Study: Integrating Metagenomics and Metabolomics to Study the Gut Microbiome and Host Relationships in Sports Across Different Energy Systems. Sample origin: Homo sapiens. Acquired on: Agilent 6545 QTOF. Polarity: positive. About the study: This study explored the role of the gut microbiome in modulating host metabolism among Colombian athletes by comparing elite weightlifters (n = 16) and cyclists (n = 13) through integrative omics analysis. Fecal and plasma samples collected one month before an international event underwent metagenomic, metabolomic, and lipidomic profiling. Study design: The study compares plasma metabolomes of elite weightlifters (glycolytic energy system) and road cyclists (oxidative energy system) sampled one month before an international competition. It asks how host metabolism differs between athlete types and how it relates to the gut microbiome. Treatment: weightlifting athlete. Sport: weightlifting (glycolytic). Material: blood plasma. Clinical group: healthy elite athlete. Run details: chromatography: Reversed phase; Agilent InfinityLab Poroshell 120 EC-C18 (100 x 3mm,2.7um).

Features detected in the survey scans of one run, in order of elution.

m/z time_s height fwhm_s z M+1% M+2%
728.574 900 1.3e3 9 - - -
270.280 900 2.6e3 8 - - -
279.093 900 2.4e3 78 - - -
184.087 900 2.2e3 26 - - -
774.632 900 2.2e3 6 - - -
824.613 900 2.0e3 46 - - -
74.938 900 1.9e3 5 - - -
800.541 900 1.9e3 9 1 61 -
536.165 900 1.8e3 6 - - -
816.648 900 1.7e3 7 - - -
645.499 901 3.6e3 6 - - -
764.596 901 2.1e3 23 - - -
383.205 901 1.7e3 7 - - -
177.113 901 1.7e3 32 - - -
912.528 901 1.6e3 12 - - -
850.663 901 1.4e3 9 - - -
672.528 902 3.3e3 12 - - -
501.394 902 2.7e3 14 - - -
408.333 903 6.7e3 6 - - -
577.483 903 5.0e3 42 - - -
491.373 903 4.5e3 34 - - -
552.484 903 3.7e3 15 - - -
541.388 903 3.6e3 8 - - -
363.311 903 3.3e3 11 - - -
531.367 903 3.3e3 7 - - -
391.305 903 2.8e3 4 - - -
598.514 903 2.6e3 27 - - -
445.368 903 2.1e3 33 - - -
520.437 903 1.6e3 19 - - -
118.967 903 1.6e3 7 - - -
551.467 903 1.5e3 11 - - -
123.117 904 7.4e3 7 - - -
83.086 904 7.3e3 5 - - -
97.101 904 7.2e3 6 - - -
71.086 904 7.0e3 5 - - -
137.133 904 6.5e3 6 - - -
406.330 904 5.7e3 8 - - -
85.101 904 5.4e3 5 - - -
69.070 904 5.1e3 8 - - -
433.210 904 5.1e3 4 - - -
